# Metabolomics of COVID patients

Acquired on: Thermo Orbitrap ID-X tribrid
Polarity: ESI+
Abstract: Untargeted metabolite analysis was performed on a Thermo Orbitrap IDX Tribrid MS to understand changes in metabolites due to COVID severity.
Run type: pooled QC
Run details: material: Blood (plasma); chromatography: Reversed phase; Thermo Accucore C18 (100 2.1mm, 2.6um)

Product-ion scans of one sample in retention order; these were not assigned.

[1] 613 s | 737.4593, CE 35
  [84.0451,227]
  [84.0815,1000]
  [85.0848,67]
  [86.0971,479]
  [102.0558,76]
  [110.0720,87]
  [120.0816,525]
  [129.1032,795]
  [130.0659,55]
  [130.1065,62]
  [185.0932,75]
  [187.1090,147]
  [213.0883,122]
  [240.1361,79]
  [724.5071,57]
  [726.1725,78]
  [726.2865,110]
  [726.3956,100]
  [726.5092,178]
  [726.6199,101]
  [735.7355,156]
  [735.9540,54]

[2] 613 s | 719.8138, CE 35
  [84.0813,631]
  [86.0971,1000]
  [108.8803,312]
  [110.0718,419]
  [120.0814,630]
  [129.0151,342]
  [129.1031,667]
  [159.1988,357]
  [214.1938,308]
  [235.7927,332]
  [244.2649,956]
  [307.8923,416]
  [314.0635,318]
  [514.9267,384]
  [716.0565,478]

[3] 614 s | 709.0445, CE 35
  [84.0452,605]
  [84.0816,653]
  [86.0975,1000]
  [110.0724,801]
  [120.0817,469]
  [129.1030,420]
  [130.0663,324]
  [145.1098,306]
  [222.1617,289]
  [251.3017,268]
  [258.1872,263]
  [292.8849,269]
  [315.7393,269]
  [358.9924,268]
  [378.9415,317]
  [391.0926,275]
  [476.9892,270]
  [686.2650,328]

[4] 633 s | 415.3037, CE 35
  [107.0855,36]
  [119.0854,1000]
  [133.0647,222]
  [135.0804,40]

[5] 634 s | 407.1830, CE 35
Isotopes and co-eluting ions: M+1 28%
  [86.0964,1000]
  [95.0854,708]
  [123.0807,395]
  [130.1591,958]
  [134.0676,492]
  [189.0058,554]
  [237.0189,358]
  [276.0607,377]
  [286.0272,376]
  [309.8675,316]
  [311.0189,366]

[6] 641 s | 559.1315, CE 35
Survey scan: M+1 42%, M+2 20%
  [89.0599,6]
  [104.1070,14]
  [184.0735,6]
  [189.0864,5]
  [500.2443,7]
  [559.1312,1000]

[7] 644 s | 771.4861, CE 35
  [155.0674,5]
  [184.0730,6]
  [199.0937,6]
  [243.1199,7]
  [287.1465,5]
  [331.1726,7]
  [419.2250,8]
  [435.2197,5]
  [507.2774,8]
  [523.2722,6]
  [685.3765,46]
  [699.3928,5]
  [771.4857,1000]

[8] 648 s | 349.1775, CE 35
  [60.0809,190]
  [69.0701,127]
  [93.0696,59]
  [95.0857,133]
  [95.9223,56]
  [97.1092,61]
  [107.0857,108]
  [109.0650,67]
  [109.1013,107]
  [113.0595,81]
  [118.9371,66]
  [123.0804,89]
  [161.9697,72]
  [249.1814,59]
  [257.1428,135]
  [261.0386,107]
  [273.7936,62]
  [281.7115,63]
  [317.2085,60]
  [326.1472,64]
  [349.1784,1000]

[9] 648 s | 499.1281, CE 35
  [86.0962,22]
  [89.0597,26]
  [93.0696,15]
  [95.0855,25]
  [97.1015,17]
  [104.1069,23]
  [109.1012,32]
  [121.0648,25]
  [123.0414,16]
  [123.0803,20]
  [184.0725,29]
  [239.0895,16]
  [241.0765,13]
  [386.2039,21]
  [453.2137,18]
  [475.2896,16]
  [499.1279,1000]

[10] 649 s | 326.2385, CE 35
  [60.0809,82]
  [75.0261,1000]
  [76.0257,229]
  [76.0295,102]
  [88.1111,37]
  [89.0418,48]
  [93.0367,949]
  [94.0363,244]
  [94.0400,96]
  [95.0160,30]
  [107.0522,47]
  [326.2383,177]

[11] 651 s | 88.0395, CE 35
  [53.0387,47]
  [55.0543,1000]
  [56.0577,220]
  [59.0492,43]
  [70.0652,45]

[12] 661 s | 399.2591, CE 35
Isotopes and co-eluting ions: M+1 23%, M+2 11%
  [95.0856,59]
  [109.1012,30]
  [123.0416,33]
  [135.0323,109]
  [153.0427,57]
  [161.0297,122]
  [162.0308,190]
  [163.0272,1000]
  [181.0380,60]
  [197.0787,49]
  [335.2485,60]

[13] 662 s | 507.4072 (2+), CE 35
  [104.0394,46]
  [109.1013,32]
  [207.0713,141]
  [223.1541,155]
  [223.6556,30]
  [313.2735,62]
  [315.2375,46]
  [342.2685,1000]
  [342.7699,378]
  [371.2638,614]
  [372.2661,129]
  [427.2904,33]
  [507.4020,37]

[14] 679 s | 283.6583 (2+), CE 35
  [79.0542,155]
  [81.0698,82]
  [86.0964,167]
  [91.0541,197]
  [93.0699,112]
  [95.0854,129]
  [104.1069,1000]
  [105.0697,81]
  [130.5408,136]
  [140.5432,237]
  [149.5483,686]
  [150.0494,133]
  [156.9745,98]
  [158.5538,145]
  [182.9904,98]
  [184.0731,121]
  [240.0995,148]
  [242.0636,84]
  [246.6397,89]
  [280.0796,319]
  [283.6584,256]
  [327.2162,138]

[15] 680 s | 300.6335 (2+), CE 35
  [81.0699,97]
  [86.0964,462]
  [91.0542,158]
  [93.0698,111]
  [95.0855,166]
  [104.1069,820]
  [124.9996,192]
  [131.0005,110]
  [140.9843,123]
  [142.9999,103]
  [149.5484,107]
  [154.9996,130]
  [157.0155,117]
  [166.9999,107]
  [169.0156,96]
  [184.0730,1000]
  [240.0993,261]
  [247.1407,85]
  [282.0772,86]
  [284.1599,135]
  [284.6581,122]
  [294.1100,126]

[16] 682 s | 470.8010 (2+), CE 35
  [104.1070,113]
  [129.5242,30]
  [148.5319,124]
  [157.5371,173]
  [184.0731,129]
  [240.0992,99]
  [254.6282,65]
  [282.6419,87]
  [283.1437,38]
  [291.6470,1000]
  [292.1487,452]
  [292.6505,57]
  [343.1940,188]
  [344.1972,47]
  [479.1870,68]

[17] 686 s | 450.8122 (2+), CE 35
  [104.1071,410]
  [149.5486,371]
  [158.5538,972]
  [159.0548,212]
  [165.5619,466]
  [240.0995,396]
  [271.6584,258]
  [272.1598,164]
  [321.2275,416]
  [322.2300,214]
  [341.3048,393]
  [361.2796,534]
  [362.2820,248]
  [375.2957,163]
  [441.8068,341]
  [442.3084,352]
  [442.8083,161]
  [450.8122,1000]
  [486.2827,155]
  [502.3289,655]
  [503.3326,234]
  [506.3602,214]

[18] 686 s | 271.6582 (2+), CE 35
  [81.0702,261]
  [86.0967,112]
  [95.0859,151]
  [104.1073,838]
  [130.5412,102]
  [140.5437,430]
  [141.0447,91]
  [149.5489,1000]
  [150.0497,197]
  [150.5478,80]
  [156.5567,92]
  [156.9751,123]
  [158.5543,229]
  [182.9906,106]
  [184.0736,125]
  [240.0999,166]
  [242.0644,66]
  [271.6591,177]
  [280.0803,232]
  [281.0822,64]
  [303.2187,62]
  [321.2282,112]

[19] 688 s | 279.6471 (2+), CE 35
  [81.0698,268]
  [86.0964,538]
  [104.1069,864]
  [105.1103,221]
  [112.9908,479]
  [120.5188,270]
  [124.9995,307]
  [129.5242,696]
  [131.0013,292]
  [138.5293,515]
  [148.5318,741]
  [149.0229,455]
  [149.0335,372]
  [150.0264,416]
  [157.5370,996]
  [158.0387,472]
  [184.0730,1000]
  [185.0764,273]
  [240.0991,296]
  [271.1432,542]
  [319.1943,302]
  [320.1977,546]

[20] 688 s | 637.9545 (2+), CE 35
  [148.5321,152]
  [157.5374,166]
  [184.0733,86]
  [240.0995,92]
  [242.6285,39]
  [270.6419,81]
  [279.6472,1000]
  [280.1484,340]
  [280.6497,39]
  [319.1946,138]
  [320.1980,30]
  [337.2052,32]
  [455.1874,43]
  [458.8012,444]
  [459.3027,349]
  [459.8041,64]
  [473.1976,34]

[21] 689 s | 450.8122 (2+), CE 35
  [104.1069,299]
  [140.5432,251]
  [149.5483,1000]
  [150.0493,236]
  [184.0730,103]
  [240.0992,307]
  [271.6581,351]
  [272.1597,210]
  [280.0797,174]
  [303.2169,207]
  [321.2271,239]
  [341.3045,298]
  [343.2686,232]
  [361.2792,188]
  [441.8069,201]
  [442.3082,298]
  [442.8077,133]
  [450.8121,746]
  [502.3290,462]
  [503.3321,141]
  [506.3601,139]
  [542.3090,130]

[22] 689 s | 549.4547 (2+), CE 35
  [104.0394,55]
  [109.1012,36]
  [207.0714,197]
  [208.0731,37]
  [237.1695,158]
  [237.6709,75]
  [341.3046,91]
  [343.2688,53]
  [361.2792,45]
  [370.2999,1000]
  [370.8011,903]
  [371.3008,275]
  [378.2891,39]
  [399.2953,717]
  [400.2977,289]
  [401.2947,80]
  [455.3214,35]

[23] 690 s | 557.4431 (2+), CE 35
  [112.0281,85]
  [131.0017,61]
  [223.0490,78]
  [245.1583,142]
  [245.6600,97]
  [323.2258,102]
  [324.2291,56]
  [341.2361,108]
  [342.2396,55]
  [378.2892,454]
  [378.7906,1000]
  [379.2915,397]
  [379.7924,49]
  [415.2728,66]
  [416.2766,42]

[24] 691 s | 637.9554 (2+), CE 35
  [157.5374,141]
  [164.5453,71]
  [166.5429,66]
  [173.5506,42]
  [184.0732,73]
  [240.0995,87]
  [270.6419,75]
  [279.6471,1000]
  [280.1485,162]
  [288.6525,88]
  [295.6605,33]
  [319.1944,39]
  [337.2050,83]
  [458.8010,607]
  [459.3026,198]
  [473.1976,57]

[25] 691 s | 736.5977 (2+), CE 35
  [131.0016,34]
  [223.0489,57]
  [245.1583,136]
  [323.2257,94]
  [341.2361,81]
  [378.2890,1000]
  [378.7890,256]
  [415.2728,69]
  [557.4426,212]
  [557.9442,86]

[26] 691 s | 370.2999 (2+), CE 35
  [85.1018,81]
  [95.0863,156]
  [97.1019,59]
  [104.0401,105]
  [109.1019,83]
  [115.0248,49]
  [133.0355,117]
  [159.0513,70]
  [197.0774,80]
  [207.0728,299]
  [237.1714,382]
  [237.6721,87]
  [324.2482,80]
  [325.2608,86]
  [337.0169,66]
  [341.3073,108]
  [343.2717,169]
  [361.2822,117]
  [370.3036,582]
  [399.2983,1000]
  [400.3009,223]
  [455.3248,60]

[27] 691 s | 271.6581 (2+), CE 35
  [81.0700,218]
  [86.0965,154]
  [95.0856,284]
  [104.1070,839]
  [109.1010,193]
  [130.5406,136]
  [149.5485,180]
  [156.9745,80]
  [158.5538,1000]
  [159.0543,102]
  [165.5618,708]
  [172.5693,260]
  [174.9843,80]
  [197.0783,145]
  [240.0989,164]
  [243.6446,97]
  [254.2489,81]
  [271.6593,175]
  [280.0794,241]
  [298.0891,126]
  [321.2271,111]
  [335.2431,82]

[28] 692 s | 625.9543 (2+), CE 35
  [148.5320,81]
  [157.5373,116]
  [181.0260,45]
  [184.0732,127]
  [240.0994,441]
  [241.1028,41]
  [267.6469,159]
  [268.1487,47]
  [276.6525,39]
  [290.6682,45]
  [295.1947,130]
  [313.2051,171]
  [314.2084,35]
  [323.2259,129]
  [341.2362,140]
  [342.2396,33]
  [446.8012,1000]
  [447.3024,691]
  [447.8037,130]
  [478.3290,60]
  [653.5023,93]
  [654.5057,49]

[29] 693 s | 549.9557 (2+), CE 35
  [104.0394,63]
  [104.1072,31]
  [109.1013,43]
  [159.0502,33]
  [207.0714,200]
  [208.0730,32]
  [237.1696,189]
  [237.6709,80]
  [341.3045,89]
  [342.3079,30]
  [343.2687,53]
  [361.2791,52]
  [370.2997,1000]
  [370.8010,802]
  [371.3006,276]
  [378.2885,82]
  [399.2952,694]
  [400.2975,286]
  [401.2944,84]
  [455.3206,33]

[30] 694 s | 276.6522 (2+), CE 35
  [84.9597,356]
  [86.0967,243]
  [95.0857,254]
  [104.1069,765]
  [109.1014,207]
  [138.5296,555]
  [145.5372,250]
  [149.0120,224]
  [157.5369,193]
  [159.0543,306]
  [164.5448,329]
  [166.5429,256]
  [173.5345,223]
  [173.5501,292]
  [184.0730,1000]
  [240.0993,299]
  [242.0635,416]
  [243.0651,322]
  [244.0615,451]
  [260.6389,349]
  [269.6445,445]
  [276.6520,247]

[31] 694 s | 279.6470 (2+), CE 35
  [86.0965,607]
  [104.1069,631]
  [112.9910,324]
  [120.5188,262]
  [124.9996,473]
  [129.5242,910]
  [131.0016,230]
  [138.5294,514]
  [148.5319,515]
  [149.0231,850]
  [150.0264,723]
  [157.5371,918]
  [181.0257,199]
  [184.0730,905]
  [202.8953,361]
  [220.9060,431]
  [240.0993,965]
  [281.1554,225]
  [281.1728,264]
  [320.1979,219]
  [321.2099,1000]
  [339.2202,575]

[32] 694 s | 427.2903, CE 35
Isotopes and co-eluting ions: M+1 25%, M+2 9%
  [133.0346,51]
  [134.0356,40]
  [135.0323,162]
  [145.0166,60]
  [161.0296,152]
  [162.0308,174]
  [163.0271,1000]
  [363.2791,36]
  [411.2774,33]

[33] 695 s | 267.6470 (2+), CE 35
  [71.0857,307]
  [81.0700,509]
  [83.0856,296]
  [86.0964,471]
  [95.0855,577]
  [109.1011,356]
  [123.0415,366]
  [124.9997,509]
  [138.5294,745]
  [145.5374,355]
  [166.5427,301]
  [181.0834,504]
  [184.0731,1000]
  [237.1091,258]
  [239.0585,295]
  [240.0995,699]
  [241.1034,306]
  [269.1725,360]
  [269.2094,258]
  [313.2044,303]
  [314.2083,622]
  [332.2184,695]

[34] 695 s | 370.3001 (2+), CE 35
  [83.0862,96]
  [95.0863,160]
  [104.0401,141]
  [109.1018,98]
  [133.0355,145]
  [159.0511,108]
  [184.0746,111]
  [197.0778,157]
  [207.0730,282]
  [237.1713,339]
  [237.6722,87]
  [267.0473,162]
  [285.0125,94]
  [293.0267,126]
  [325.2603,89]
  [337.0168,176]
  [343.2712,158]
  [355.0716,107]
  [361.2810,104]
  [370.3038,560]
  [399.2985,1000]
  [400.3014,305]

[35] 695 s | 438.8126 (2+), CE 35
  [104.1073,328]
  [125.0001,141]
  [140.5437,164]
  [149.5489,1000]
  [150.0499,211]
  [158.5543,167]
  [177.5623,159]
  [181.0264,141]
  [184.0736,266]
  [186.5674,136]
  [240.1001,885]
  [341.3058,407]
  [343.2701,207]
  [361.2810,179]
  [371.2650,370]
  [372.2679,195]
  [429.8083,447]
  [430.3102,490]
  [430.8103,260]
  [438.8134,640]
  [478.3303,184]
  [480.2948,129]

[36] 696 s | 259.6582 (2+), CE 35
  [84.9598,329]
  [97.7544,107]
  [101.0596,102]
  [109.3216,103]
  [153.0029,185]
  [167.0188,201]
  [171.0137,135]
  [173.5333,94]
  [173.9177,96]
  [181.0175,126]
  [183.0137,287]
  [185.0293,678]
  [197.0290,280]
  [198.2135,93]
  [201.0244,261]
  [213.0245,266]
  [215.0402,1000]
  [227.0407,120]
  [231.0351,159]
  [245.0501,695]
  [358.2724,101]
  [496.3565,94]

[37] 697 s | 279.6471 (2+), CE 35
  [81.0699,132]
  [86.0964,532]
  [95.0855,171]
  [104.1069,378]
  [112.9910,165]
  [120.5188,170]
  [124.9997,340]
  [129.5243,518]
  [138.5295,294]
  [148.5319,379]
  [157.5371,532]
  [181.0259,196]
  [184.0730,677]
  [198.9675,123]
  [202.8952,202]
  [220.9059,269]
  [240.0993,873]
  [281.1726,186]
  [321.2099,1000]
  [322.2132,240]
  [339.2203,470]
  [340.2236,155]

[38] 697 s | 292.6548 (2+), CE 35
  [74.0601,63]
  [86.0601,118]
  [86.0964,184]
  [88.0393,66]
  [104.1069,247]
  [114.0549,125]
  [124.9996,88]
  [131.0014,68]
  [132.0655,700]
  [138.5294,205]
  [145.5371,100]
  [157.5372,113]
  [160.0603,1000]
  [164.5451,60]
  [166.5426,154]
  [173.5504,69]
  [184.0730,262]
  [240.0993,260]
  [283.6492,76]
  [292.6549,334]
  [345.2095,166]
  [346.2132,58]

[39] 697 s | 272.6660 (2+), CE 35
  [81.0700,255]
  [84.9601,308]
  [86.0968,279]
  [95.0858,239]
  [104.1073,934]
  [109.1016,172]
  [121.1014,282]
  [125.0001,208]
  [139.1119,226]
  [140.5438,272]
  [149.5489,1000]
  [150.0495,227]
  [157.0175,187]
  [158.5542,247]
  [171.0333,168]
  [182.9905,223]
  [211.0395,222]
  [229.0502,335]
  [240.1001,591]
  [280.0795,243]
  [323.2431,310]
  [341.2538,242]

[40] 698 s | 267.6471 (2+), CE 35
  [86.0965,469]
  [95.0856,469]
  [104.1070,274]
  [107.0857,283]
  [109.1012,422]
  [123.0416,369]
  [123.1170,266]
  [124.9999,356]
  [138.5297,337]
  [145.5375,421]
  [181.0835,451]
  [184.0732,1000]
  [185.0766,264]
  [237.1102,339]
  [239.0583,249]
  [240.0994,625]
  [241.1034,254]
  [269.1733,405]
  [269.1934,247]
  [313.2055,276]
  [314.2085,573]
  [332.2188,365]

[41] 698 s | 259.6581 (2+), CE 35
  [84.9597,194]
  [93.8245,67]
  [101.0597,71]
  [101.8120,64]
  [111.0437,65]
  [123.0800,60]
  [156.0175,68]
  [171.0137,166]
  [175.0753,74]
  [185.0293,662]
  [187.0089,106]
  [194.0334,82]
  [199.0277,84]
  [201.0242,521]
  [202.0249,79]
  [215.0401,1000]
  [216.0400,105]
  [231.0349,336]
  [245.0501,699]
  [263.0558,76]
  [408.1112,68]
  [508.2820,72]

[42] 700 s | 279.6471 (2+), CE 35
  [81.0699,201]
  [86.0965,580]
  [95.0855,165]
  [104.1069,302]
  [124.9996,357]
  [138.5295,500]
  [145.5371,301]
  [157.5369,326]
  [164.5451,145]
  [166.5426,362]
  [184.0730,619]
  [210.9216,173]
  [220.9059,361]
  [238.9163,288]
  [240.0992,1000]
  [252.9324,139]
  [281.1729,273]
  [289.6601,156]
  [321.2097,192]
  [339.2201,978]
  [340.2235,276]
  [353.2364,228]

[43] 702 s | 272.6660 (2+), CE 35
  [74.3989,376]
  [81.0701,574]
  [84.9598,680]
  [89.1761,355]
  [91.0543,375]
  [95.0856,472]
  [97.0650,547]
  [97.1010,395]
  [104.1068,618]
  [109.1011,406]
  [121.1011,499]
  [131.0854,477]
  [149.5485,661]
  [150.0492,444]
  [173.5397,405]
  [211.0388,490]
  [229.0491,1000]
  [231.3932,350]
  [240.0993,601]
  [247.0603,448]
  [259.1900,477]
  [323.2437,403]

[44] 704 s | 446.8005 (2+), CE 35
  [104.1069,227]
  [112.9909,56]
  [120.5190,50]
  [129.5241,97]
  [148.5318,294]
  [157.5370,483]
  [166.5425,67]
  [184.0729,250]
  [240.0988,111]
  [267.6467,357]
  [268.1482,102]
  [276.6520,185]
  [295.1945,82]
  [313.2046,169]
  [323.2252,159]
  [341.2359,132]
  [360.0290,76]
  [361.0272,65]
  [430.0902,50]
  [431.0862,53]
  [446.8007,1000]
  [478.3285,201]

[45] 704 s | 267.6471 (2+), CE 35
  [81.0699,478]
  [86.0964,502]
  [95.0856,495]
  [104.1070,1000]
  [109.1011,432]
  [123.0416,368]
  [123.0803,296]
  [138.5294,310]
  [140.5260,453]
  [147.5338,346]
  [158.5396,288]
  [159.5338,388]
  [166.5419,282]
  [168.5388,489]
  [173.5376,329]
  [181.0834,699]
  [184.0732,996]
  [237.1094,421]
  [269.1726,489]
  [269.1919,332]
  [269.2090,288]
  [277.6552,366]

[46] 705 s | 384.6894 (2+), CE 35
  [86.0965,108]
  [104.1070,530]
  [124.9998,82]
  [150.0073,79]
  [157.0649,61]
  [173.5391,50]
  [184.0732,1000]
  [185.0595,61]
  [193.0282,87]
  [203.0699,57]
  [211.0389,285]
  [229.0496,607]
  [247.0601,203]
  [267.6464,58]
  [273.0396,982]
  [274.0433,46]
  [291.0500,142]
  [315.9733,45]
  [322.9811,62]
  [478.3294,116]
  [496.3400,685]
  [497.3430,164]

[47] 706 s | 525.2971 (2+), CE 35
  [104.1071,616]
  [105.1105,61]
  [124.9998,54]
  [184.0732,1000]
  [185.0766,104]
  [240.0993,55]
  [282.0039,69]
  [283.9992,65]
  [314.0300,74]
  [316.0253,81]
  [478.3293,349]
  [479.3328,168]
  [496.2328,82]
  [496.3400,487]
  [497.2369,66]
  [497.3432,218]
  [498.2299,166]
  [525.2991,830]
  [552.2597,130]
  [553.2632,142]
  [554.2562,303]
  [555.2584,56]

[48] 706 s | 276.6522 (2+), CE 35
  [72.3748,174]
  [81.3476,158]
  [84.9599,184]
  [95.7127,161]
  [143.0511,167]
  [144.4045,173]
  [149.0232,1000]
  [151.8110,178]
  [159.9322,162]
  [161.1155,153]
  [169.2858,162]
  [173.5363,240]
  [259.6042,168]
  [261.4284,148]
  [278.1911,255]
  [400.4307,146]
  [411.5986,178]
  [431.4297,157]
  [441.3319,169]
  [530.2189,203]

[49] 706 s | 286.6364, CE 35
  [60.0809,1000]
  [60.9578,427]
  [81.0700,450]
  [86.0965,417]
  [95.0195,404]
  [98.0553,347]
  [104.1070,945]
  [113.0418,342]
  [151.0303,398]
  [160.0361,406]
  [226.2487,381]
  [256.1262,349]
  [270.1462,447]

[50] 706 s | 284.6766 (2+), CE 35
  [81.0699,143]
  [86.0965,377]
  [95.0855,160]
  [104.1070,991]
  [134.9943,269]
  [140.5259,859]
  [147.5338,554]
  [153.0047,146]
  [159.5338,883]
  [166.5417,450]
  [166.5605,143]
  [168.5392,975]
  [175.5468,483]
  [184.0732,936]
  [240.0995,238]
  [260.6373,168]
  [269.1517,181]
  [269.6433,664]
  [270.1447,224]
  [278.1564,175]
  [278.6490,1000]
  [286.2529,341]

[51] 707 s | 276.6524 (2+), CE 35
  [149.0231,1000]
  [163.0389,32]
  [279.1202,49]
  [279.1567,51]

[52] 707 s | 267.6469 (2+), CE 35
  [81.0700,281]
  [83.0856,251]
  [86.0965,384]
  [95.0856,354]
  [104.1069,1000]
  [105.1102,244]
  [109.1010,348]
  [131.0015,283]
  [138.5295,279]
  [140.5259,467]
  [145.5376,252]
  [157.5373,271]
  [166.5423,445]
  [167.0443,332]
  [167.5457,271]
  [168.5393,277]
  [173.5370,223]
  [184.0732,867]
  [185.0765,236]
  [269.1725,265]
  [269.2469,230]
  [269.6438,249]

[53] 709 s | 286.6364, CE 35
  [57.0700,514]
  [60.0809,1000]
  [86.0965,463]
  [104.1070,683]
  [131.0349,417]
  [133.8847,450]
  [134.9945,445]
  [153.0168,435]
  [184.0733,755]
  [247.2099,462]
  [283.1654,438]

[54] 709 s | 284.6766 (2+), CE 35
  [86.0965,427]
  [95.0856,221]
  [104.1070,900]
  [116.9839,188]
  [134.9947,294]
  [140.5262,458]
  [147.5336,382]
  [153.0046,191]
  [154.5418,156]
  [158.5538,208]
  [159.0548,156]
  [159.5339,583]
  [166.5421,320]
  [168.5394,798]
  [173.5361,148]
  [175.5468,309]
  [184.0731,961]
  [232.9719,170]
  [269.6435,608]
  [278.6488,1000]
  [279.1512,232]
  [286.2527,502]

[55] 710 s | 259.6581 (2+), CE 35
  [82.6054,495]
  [84.9597,832]
  [87.2347,474]
  [87.7094,392]
  [89.1853,453]
  [94.2487,437]
  [95.0857,517]
  [99.3397,449]
  [100.9878,470]
  [107.8265,434]
  [140.3582,528]
  [145.6866,457]
  [176.8525,500]
  [182.0793,453]
  [201.0435,549]
  [216.0404,1000]
  [217.5296,454]
  [220.0691,457]
  [246.0508,668]
  [247.0488,526]
  [432.8475,458]

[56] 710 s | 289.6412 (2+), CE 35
  [81.0699,228]
  [83.0856,151]
  [86.0965,447]
  [95.0855,213]
  [104.1070,1000]
  [124.9997,212]
  [131.0000,136]
  [158.5538,511]
  [159.0549,387]
  [159.5526,336]
  [165.5620,270]
  [166.0627,233]
  [166.5606,223]
  [173.0369,115]
  [181.0263,117]
  [184.0731,413]
  [199.9381,126]
  [240.0993,853]
  [256.0241,181]
  [258.0031,129]
  [259.0110,120]
  [314.0297,265]

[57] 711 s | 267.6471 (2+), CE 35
  [81.0700,320]
  [83.0858,302]
  [86.0965,352]
  [95.0855,356]
  [104.1070,1000]
  [109.1011,353]
  [123.0804,367]
  [138.5293,566]
  [140.5261,325]
  [145.5376,276]
  [157.5376,270]
  [166.5424,366]
  [168.5391,443]
  [173.5508,293]
  [184.0732,710]
  [209.0490,292]
  [237.1102,367]
  [239.0579,305]
  [269.1722,396]
  [269.1934,372]
  [269.2088,347]
  [277.6550,449]

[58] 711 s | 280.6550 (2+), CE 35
  [81.0700,319]
  [86.0965,335]
  [95.0855,286]
  [104.1070,722]
  [105.1103,272]
  [112.9909,444]
  [120.5188,347]
  [129.5243,790]
  [131.0015,345]
  [138.5294,412]
  [148.5319,663]
  [149.0336,323]
  [157.5372,1000]
  [158.0391,449]
  [184.0731,755]
  [191.9461,253]
  [240.0992,272]
  [267.9624,288]
  [272.1512,358]
  [282.2217,698]
  [290.1622,278]
  [322.2132,252]

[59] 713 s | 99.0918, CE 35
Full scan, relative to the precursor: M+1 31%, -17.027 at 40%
  [51.0799,68]
  [55.0544,101]
  [56.0496,1000]
  [58.0651,74]
  [70.0652,403]
  [71.0494,83]
  [71.0604,131]
  [82.0652,161]
  [99.0918,629]

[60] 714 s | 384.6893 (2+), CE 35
  [86.0964,142]
  [104.1070,579]
  [109.1011,75]
  [124.9997,105]
  [181.0705,86]
  [184.0731,1000]
  [211.0392,118]
  [229.0495,387]
  [243.0650,98]
  [247.0600,531]
  [261.0753,133]
  [273.0396,454]
  [291.0500,622]
  [305.0659,68]
  [310.9812,86]
  [324.9779,84]
  [331.9854,71]
  [393.0900,117]
  [450.2997,81]
  [478.3285,107]
  [496.3397,673]
  [497.3430,164]

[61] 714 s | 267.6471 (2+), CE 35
  [81.0699,598]
  [83.0856,491]
  [95.0854,842]
  [104.1069,734]
  [107.0855,392]
  [109.1010,724]
  [121.1012,366]
  [123.0415,528]
  [123.0804,550]
  [140.5259,478]
  [149.1322,380]
  [167.0446,449]
  [173.5367,480]
  [181.0831,1000]
  [184.0729,775]
  [237.1095,821]
  [239.0580,467]
  [269.1722,678]
  [269.1927,399]
  [269.2094,408]
  [269.2474,414]
  [284.6635,440]

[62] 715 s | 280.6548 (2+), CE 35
  [81.0699,238]
  [83.0856,178]
  [86.0964,281]
  [95.0855,245]
  [97.1011,181]
  [104.1069,639]
  [112.9909,361]
  [129.5243,423]
  [131.0014,227]
  [138.5293,371]
  [148.5319,426]
  [149.0336,266]
  [157.5370,799]
  [158.0387,423]
  [173.5371,190]
  [184.0729,748]
  [191.9462,290]
  [202.8954,272]
  [220.9061,320]
  [239.9668,191]
  [267.9621,486]
  [282.2215,1000]

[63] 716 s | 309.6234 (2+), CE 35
  [81.0699,278]
  [83.0855,142]
  [85.1012,177]
  [86.0964,201]
  [95.0855,439]
  [104.1069,193]
  [109.1011,221]
  [182.9947,199]
  [193.9747,254]
  [222.0060,140]
  [239.2364,141]
  [240.0991,403]
  [249.0093,139]
  [256.0238,319]
  [258.0194,699]
  [259.9984,213]
  [263.0245,141]
  [265.9961,295]
  [296.1262,158]
  [314.0096,160]
  [314.0298,365]
  [316.0250,1000]
